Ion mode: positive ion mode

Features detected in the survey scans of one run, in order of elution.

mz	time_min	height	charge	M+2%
282.903	5.17	4.6e3	-	-
214.252	5.18	1.6e4	1	-
282.907	5.21	4.4e3	-	-
256.299	5.22	6.1e3	-	-
288.291	5.22	5.9e3	1	-
282.903	5.24	4.6e3	-	-
230.246	5.24	3.2e4	1	-
230.249	5.25	2.9e4	1	-
169.044	5.28	5.7e3	-	-
238.216	5.28	5.2e3	-	-
239.966	5.28	1.1e4	-	-
134.116	5.31	8.5e3	-	-
174.127	5.33	1.4e4	1	-
257.979	5.33	4.5e3	1	-
257.975	5.33	4.5e3	-	-
298.274	5.34	7.2e3	-	-
209.191	5.34	4.6e3	-	-
375.197	5.35	1.5e4	1	-
219.896	5.35	5.6e3	-	-
118.064	5.35	1.2e4	-	-
397.182	5.35	9.9e3	-	-
282.907	5.36	4.2e3	-	-
324.234	5.37	8.2e3	1	-
118.121	5.39	1.1e4	-	-
453.170	5.41	7.1e3	1	10
437.193	5.42	2.5e4	1	3
415.211	5.42	6.6e3	1	-
438.193	5.42	5.2e3	1	-
514.317	5.42	4.9e3	1	-
286.272	5.43	5.4e3	1	-
362.173	5.44	6.0e3	-	-
459.465	5.45	2.1e4	-	-
238.109	5.45	1.5e4	-	-
325.138	5.45	6.2e3	1	-
159.076	5.45	5.6e3	-	-
268.264	5.46	1.0e4	-	-
307.128	5.46	5.4e3	1	-
199.188	5.47	5.0e3	-	-
288.200	5.47	1.1e4	1	-
239.966	5.48	1.1e4	-	-
282.903	5.49	4.7e3	-	-
337.233	5.49	4.5e3	-	-
293.209	5.50	9.9e3	1	-
468.309	5.50	6.9e3	1	-
395.325	5.51	6.6e3	-	-
226.145	5.51	4.0e3	2	-
298.044	5.51	2.7e4	-	-
192.942	5.51	3.8e3	-	-
167.011	5.52	2.0e4	-	-
457.231	5.52	1.5e4	1	-
151.035	5.52	6.6e3	-	-
255.945	5.52	1.8e4	-	-
539.211	5.52	1.6e4	1	-
118.064	5.52	1.2e4	-	-
110.008	5.52	1.2e4	-	-
531.269	5.54	5.4e3	1	-
370.357	5.55	7.9e3	-	-
319.301	5.55	4.2e3	-	-
318.300	5.55	2.5e4	1	-
257.975	5.55	4.0e3	1	-
256.168	5.55	3.9e3	-	-
258.281	5.56	6.3e3	1	-
118.121	5.57	1.2e4	-	-
288.200	5.57	1.5e4	1	-
272.933	5.58	9.6e3	-	-
426.260	5.60	4.3e3	1	-
257.975	5.61	4.2e3	-	-
455.384	5.61	1.6e4	1	-
175.132	5.62	6.9e3	-	-
382.317	5.62	6.6e3	1	-
82.017	5.62	4.0e3	-	-
104.106	5.63	1.6e4	-	-
253.633	5.63	1.3e4	2	-
490.289	5.63	7.1e3	1	-
552.261	5.63	5.4e3	1	-
321.129	5.64	5.3e3	1	-
264.201	5.64	6.8e3	-	-
239.966	5.65	1.1e4	-	-
118.064	5.65	1.2e4	-	-
169.045	5.66	4.9e3	-	-
500.275	5.67	4.8e3	1	-
518.323	5.68	2.0e4	1	-
278.638	5.68	4.7e3	-	-
266.638	5.68	5.0e3	-	-
494.323	5.69	2.4e4	1	-
290.639	5.69	4.6e3	2	-
542.324	5.69	1.8e4	1	6
350.255	5.70	7.0e3	1	11
185.114	5.70	4.9e3	-	-
229.272	5.72	5.1e3	-	-
149.059	5.74	7.4e3	-	-
322.270	5.75	1.2e4	1	-
118.064	5.75	1.3e4	-	-
322.274	5.75	1.2e4	-	-
252.269	5.75	9.7e3	1	-
264.268	5.75	8.2e3	-	-
384.240	5.75	4.1e3	-	-
478.292	5.76	8.0e3	1	-
445.338	5.76	4.5e3	1	-
245.615	5.78	5.3e3	-	-
490.223	5.78	4.9e3	-	-
474.257	5.78	4.7e3	-	-
447.182	5.78	4.6e3	1	-
410.268	5.79	7.4e3	1	-
416.337	5.80	1.3e4	1	-
516.307	5.80	3.1e4	1	-
578.277	5.80	1.7e4	1	6
267.139	5.80	1.4e4	2	-
494.549	5.80	1.4e4	-	-
595.264	5.80	5.5e3	1	-
258.650	5.80	4.6e3	2	-
374.316	5.81	2.5e4	1	-
396.297	5.81	6.5e3	1	-
275.644	5.81	4.1e3	-	-
308.614	5.81	7.9e3	2	-
242.282	5.82	1.2e4	1	-
361.273	5.83	5.2e3	1	-
255.193	5.83	2.7e4	1	-
502.292	5.83	1.7e4	1	11
398.317	5.83	9.9e3	-	-
482.323	5.83	8.9e3	1	-
300.221	5.84	1.5e4	1	-
372.309	5.84	1.4e4	1	-
277.236	5.85	7.4e3	1	-
343.245	5.86	3.0e4	1	2
81.520	5.86	2.1e4	-	-
118.064	5.86	1.2e4	-	-
258.278	5.86	1.1e4	1	-
304.299	5.86	9.8e3	1	-
272.936	5.86	8.5e3	-	-
61.007	5.86	6.0e3	-	-
432.418	5.86	5.4e3	1	-
321.261	5.86	1.6e4	1	4
511.156	5.87	1.7e4	1	-
527.131	5.87	9.9e3	-	-
478.291	5.88	1.3e4	1	-
337.273	5.88	5.6e3	-	-
256.299	5.88	5.3e3	1	-
284.295	5.90	2.4e4	1	-
568.336	5.91	1.1e4	1	-
502.291	5.91	9.8e3	-	-
279.647	5.91	3.0e4	2	-
542.323	5.91	1.7e4	1	-
604.292	5.91	7.9e3	1	-
267.139	5.91	5.3e3	-	-
321.622	5.91	4.8e3	2	-
415.353	5.92	2.5e4	1	-
544.340	5.92	3.0e4	1	5
291.646	5.93	6.7e3	2	-
118.122	5.93	1.3e4	-	-
272.933	5.93	8.2e3	-	-
291.196	5.93	4.7e3	-	-
424.329	5.94	6.1e3	1	-
440.275	5.94	5.8e3	1	-
296.294	5.94	4.9e3	1	-
566.275	5.96	6.0e3	1	-
260.638	5.96	1.7e4	2	-
504.305	5.96	1.0e4	-	-
526.291	5.97	3.1e4	1	-
442.351	5.97	4.6e3	1	-
603.293	5.97	6.4e3	-	-
345.622	5.98	3.9e3	2	-
303.647	5.99	2.9e4	2	-
652.291	5.99	5.8e3	1	-
516.240	5.99	1.5e4	1	-
524.277	5.99	5.4e3	-	-
540.238	5.99	4.5e3	1	-
590.321	6.00	2.0e4	1	5
500.273	6.00	1.8e4	1	-
473.197	6.00	1.7e4	1	-
258.623	6.00	1.4e4	2	-
337.273	6.00	9.0e3	1	-
460.281	6.00	8.8e3	1	-
479.186	6.00	5.8e3	-	-
455.187	6.00	4.7e3	1	-
497.197	6.00	4.5e3	-	-
398.326	6.01	7.5e3	1	-
298.044	6.01	2.5e4	-	-
362.888	6.01	2.2e4	-	-
188.919	6.01	1.0e4	-	-
318.878	6.01	1.0e4	-	-
231.908	6.01	7.2e3	-	-
331.112	6.01	6.0e3	2	-
518.290	6.02	6.9e3	2	-
530.289	6.02	4.2e3	2	-
508.341	6.02	3.9e3	1	-
539.312	6.02	3.6e4	2	-
321.624	6.02	3.4e4	2	-
558.293	6.02	2.7e4	1	-
621.282	6.02	2.2e4	1	-
520.873	6.02	1.8e4	1	-
483.248	6.02	1.8e4	-	-
542.558	6.02	1.6e4	-	-
627.296	6.02	1.3e4	-	-
628.294	6.02	1.3e4	1	-
272.159	6.02	1.1e4	2	-
588.315	6.02	1.1e4	1	-
551.815	6.02	6.4e3	-	-
550.303	6.02	6.2e3	2	-
544.576	6.02	5.7e3	-	-
